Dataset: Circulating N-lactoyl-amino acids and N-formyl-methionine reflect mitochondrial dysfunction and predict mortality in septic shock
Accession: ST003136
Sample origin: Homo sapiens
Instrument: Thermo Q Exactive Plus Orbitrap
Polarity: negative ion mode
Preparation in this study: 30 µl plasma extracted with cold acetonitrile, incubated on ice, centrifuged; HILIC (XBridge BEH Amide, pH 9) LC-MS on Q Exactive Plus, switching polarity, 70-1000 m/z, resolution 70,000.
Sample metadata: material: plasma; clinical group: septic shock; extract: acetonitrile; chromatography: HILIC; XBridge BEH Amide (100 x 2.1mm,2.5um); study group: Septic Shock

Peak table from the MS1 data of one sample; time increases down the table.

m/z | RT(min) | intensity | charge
149.945 | 1.45 | 8.9e5 | -
225.070 | 1.45 | 8.6e5 | 2
103.957 | 1.45 | 7.7e5 | -
87.045 | 1.45 | 5.9e5 | -
185.155 | 1.45 | 5.4e5 | -
207.066 | 1.45 | 4.9e5 | -
573.453 | 1.45 | 4.7e5 | -
105.955 | 1.45 | 3.7e5 | -
248.973 | 1.45 | 2.9e5 | -
476.248 | 1.45 | 2.8e5 | -
312.823 | 1.45 | 2.2e5 | -
291.125 | 1.45 | 2.1e5 | -
329.176 | 1.45 | 1.9e5 | -
118.981 | 1.45 | 1.7e5 | -
146.061 | 1.45 | 1.7e5 | -
587.432 | 1.45 | 1.5e5 | -
501.395 | 1.45 | 1.3e5 | -
155.062 | 1.45 | 1.3e5 | -
232.059 | 1.45 | 1.2e5 | -
579.500 | 1.45 | 1.1e5 | -
201.077 | 1.45 | 9.9e4 | -
71.014 | 1.45 | 8.1e4 | -
142.051 | 1.47 | 6.9e5 | -
214.833 | 1.47 | 5.9e5 | -
212.835 | 1.47 | 5.7e5 | -
892.607 | 1.47 | 3.9e5 | 1
181.135 | 1.47 | 3.8e5 | -
249.094 | 1.47 | 3.8e5 | -
267.197 | 1.47 | 2.2e5 | -
205.123 | 1.47 | 2.0e5 | -
126.017 | 1.47 | 1.9e5 | -
259.145 | 1.47 | 1.7e5 | -
300.638 | 1.47 | 1.2e5 | -
248.098 | 1.47 | 1.0e5 | -
74.025 | 1.47 | 1.0e5 | -
219.139 | 1.47 | 9.6e4 | -
130.931 | 1.49 | 9.9e5 | -
868.607 | 1.49 | 8.5e5 | 1
183.139 | 1.49 | 7.1e5 | -
233.012 | 1.49 | 6.0e5 | -
127.897 | 1.49 | 5.3e5 | -
221.155 | 1.49 | 5.1e5 | 1
132.929 | 1.49 | 4.9e5 | -
121.066 | 1.49 | 4.6e5 | -
852.614 | 1.49 | 2.1e5 | 1
331.192 | 1.49 | 1.9e5 | -
209.118 | 1.49 | 1.6e5 | -
404.208 | 1.49 | 1.5e5 | -
847.560 | 1.49 | 1.3e5 | -
243.197 | 1.49 | 1.3e5 | -
851.595 | 1.49 | 1.3e5 | -
234.096 | 1.49 | 1.2e5 | -
155.083 | 1.49 | 1.1e5 | -
278.086 | 1.49 | 1.0e5 | -
247.078 | 1.49 | 9.2e4 | -
287.223 | 1.49 | 7.5e4 | -
122.025 | 1.49 | 7.1e4 | -
157.087 | 1.51 | 7.2e5 | -
193.123 | 1.51 | 6.9e5 | 1
236.105 | 1.51 | 6.7e5 | -
271.228 | 1.51 | 6.2e5 | 1
838.561 | 1.51 | 2.7e5 | 1
309.171 | 1.51 | 2.6e5 | -
823.561 | 1.51 | 2.5e5 | -
241.181 | 1.51 | 2.5e5 | -
163.076 | 1.51 | 2.2e5 | -
196.025 | 1.51 | 1.8e5 | -
220.147 | 1.51 | 1.7e5 | -
521.422 | 1.51 | 1.7e5 | -
180.067 | 1.51 | 1.5e5 | -
447.349 | 1.51 | 1.5e5 | -
825.577 | 1.51 | 1.5e5 | -
192.981 | 1.51 | 1.5e5 | -
378.192 | 1.51 | 1.4e5 | -
93.035 | 1.51 | 1.1e5 | -
225.113 | 1.51 | 1.1e5 | -
748.529 | 1.53 | 8.5e5 | 1
290.176 | 1.53 | 6.7e5 | -
774.544 | 1.53 | 6.7e5 | 1
750.544 | 1.53 | 5.4e5 | 1
445.333 | 1.53 | 5.0e5 | 1
107.038 | 1.53 | 4.9e5 | -
239.165 | 1.53 | 4.8e5 | -
722.513 | 1.53 | 4.6e5 | -
435.203 | 1.53 | 4.2e5 | -
772.529 | 1.53 | 4.1e5 | 1
349.123 | 1.53 | 3.8e5 | -
814.561 | 1.53 | 3.7e5 | 1
788.522 | 1.53 | 3.4e5 | -
776.559 | 1.53 | 3.2e5 | -
519.406 | 1.53 | 2.3e5 | 1
724.528 | 1.53 | 2.2e5 | -
567.463 | 1.53 | 2.2e5 | 1
248.112 | 1.53 | 1.7e5 | -
535.401 | 1.53 | 1.7e5 | 1
830.591 | 1.53 | 1.6e5 | -
493.390 | 1.53 | 1.6e5 | -
293.630 | 1.53 | 1.4e5 | -
222.992 | 1.53 | 1.3e5 | -
146.926 | 1.53 | 1.3e5 | -
162.020 | 1.53 | 1.1e5 | -
393.302 | 1.53 | 9.4e4 | -
229.102 | 1.53 | 9.3e4 | -
471.348 | 1.53 | 9.2e4 | -
148.924 | 1.53 | 8.0e4 | -
474.367 | 1.53 | 6.8e4 | -
799.561 | 1.55 | 9.1e5 | 1
740.524 | 1.55 | 8.1e5 | 1
283.109 | 1.55 | 5.9e5 | 1
149.048 | 1.55 | 3.7e5 | -
90.734 | 1.55 | 3.2e5 | -
611.490 | 1.55 | 3.2e5 | 1
726.545 | 1.55 | 3.2e5 | -
507.369 | 1.55 | 2.9e5 | 1
609.474 | 1.55 | 2.7e5 | 1
509.385 | 1.55 | 2.6e5 | 1
284.223 | 1.55 | 2.6e5 | -
827.594 | 1.55 | 2.5e5 | 1
613.505 | 1.55 | 2.4e5 | -
491.375 | 1.55 | 1.9e5 | 1
171.012 | 1.55 | 1.7e5 | -
439.343 | 1.55 | 1.7e5 | -
517.390 | 1.55 | 1.7e5 | -
607.458 | 1.55 | 1.6e5 | -
90.845 | 1.55 | 1.5e5 | -
443.317 | 1.55 | 1.3e5 | -
419.317 | 1.55 | 1.2e5 | -
195.033 | 1.55 | 1.2e5 | -
489.323 | 1.55 | 1.2e5 | -
605.406 | 1.55 | 1.1e5 | -
565.448 | 1.55 | 1.1e5 | -
173.072 | 1.55 | 1.1e5 | -
134.025 | 1.55 | 1.1e5 | -
802.562 | 1.55 | 1.0e5 | -
285.207 | 1.55 | 9.9e4 | -
540.337 | 1.55 | 8.0e4 | -
90.958 | 1.55 | 7.9e4 | -
90.732 | 1.55 | 6.9e4 | -
434.137 | 1.55 | 6.7e4 | -
227.165 | 1.55 | 6.0e4 | -
362.116 | 1.57 | 9.5e5 | 1
539.432 | 1.57 | 5.6e5 | 1
241.156 | 1.57 | 5.2e5 | -
155.108 | 1.57 | 4.1e5 | -
716.523 | 1.57 | 4.0e5 | -
215.165 | 1.57 | 3.4e5 | -
467.374 | 1.57 | 3.3e5 | 1
275.140 | 1.57 | 2.1e5 | -
465.359 | 1.57 | 1.9e5 | -
135.056 | 1.57 | 1.7e5 | -
417.301 | 1.57 | 9.1e4 | -
337.105 | 1.57 | 5.7e4 | -
221.082 | 1.59 | 6.7e5 | -
148.040 | 1.59 | 6.0e5 | -
82.954 | 1.59 | 5.7e5 | -
232.119 | 1.59 | 4.7e5 | -
479.338 | 1.59 | 3.9e5 | 1
265.089 | 1.59 | 3.1e5 | -
327.218 | 1.59 | 3.0e5 | -
195.066 | 1.59 | 2.7e5 | -
481.354 | 1.59 | 2.6e5 | 1
177.092 | 1.59 | 2.3e5 | -
463.343 | 1.59 | 1.9e5 | -
84.951 | 1.59 | 1.7e5 | -
146.082 | 1.59 | 1.7e5 | -
286.622 | 1.59 | 1.6e5 | -
489.359 | 1.59 | 1.5e5 | 1
461.328 | 1.59 | 1.4e5 | -
511.401 | 1.59 | 1.4e5 | -
169.098 | 1.59 | 1.4e5 | -
261.125 | 1.59 | 1.3e5 | -
505.354 | 1.59 | 1.3e5 | -
437.328 | 1.59 | 1.3e5 | -
246.075 | 1.59 | 1.2e5 | -
223.061 | 1.59 | 1.1e5 | -
274.141 | 1.59 | 1.1e5 | -
533.385 | 1.59 | 1.1e5 | -
309.207 | 1.59 | 1.1e5 | -
507.332 | 1.59 | 1.1e5 | -
391.286 | 1.59 | 9.8e4 | -
265.075 | 1.59 | 9.5e4 | -
201.113 | 1.59 | 6.6e4 | -
280.622 | 1.61 | 7.9e5 | -
183.103 | 1.61 | 6.9e5 | -
208.976 | 1.61 | 6.9e5 | -
163.040 | 1.61 | 6.4e5 | -
885.550 | 1.61 | 6.3e5 | 1
211.134 | 1.61 | 5.6e5 | -
761.581 | 1.61 | 5.2e5 | 1
507.273 | 1.61 | 4.8e5 | -
227.140 | 1.61 | 4.2e5 | -
545.276 | 1.61 | 4.0e5 | 1
234.077 | 1.61 | 3.8e5 | -
199.098 | 1.61 | 3.6e5 | -
453.177 | 1.61 | 3.5e5 | -
153.103 | 1.61 | 3.1e5 | -
155.071 | 1.61 | 2.9e5 | -
759.566 | 1.61 | 2.8e5 | 1
430.295 | 1.61 | 2.3e5 | -
354.138 | 1.61 | 2.3e5 | -
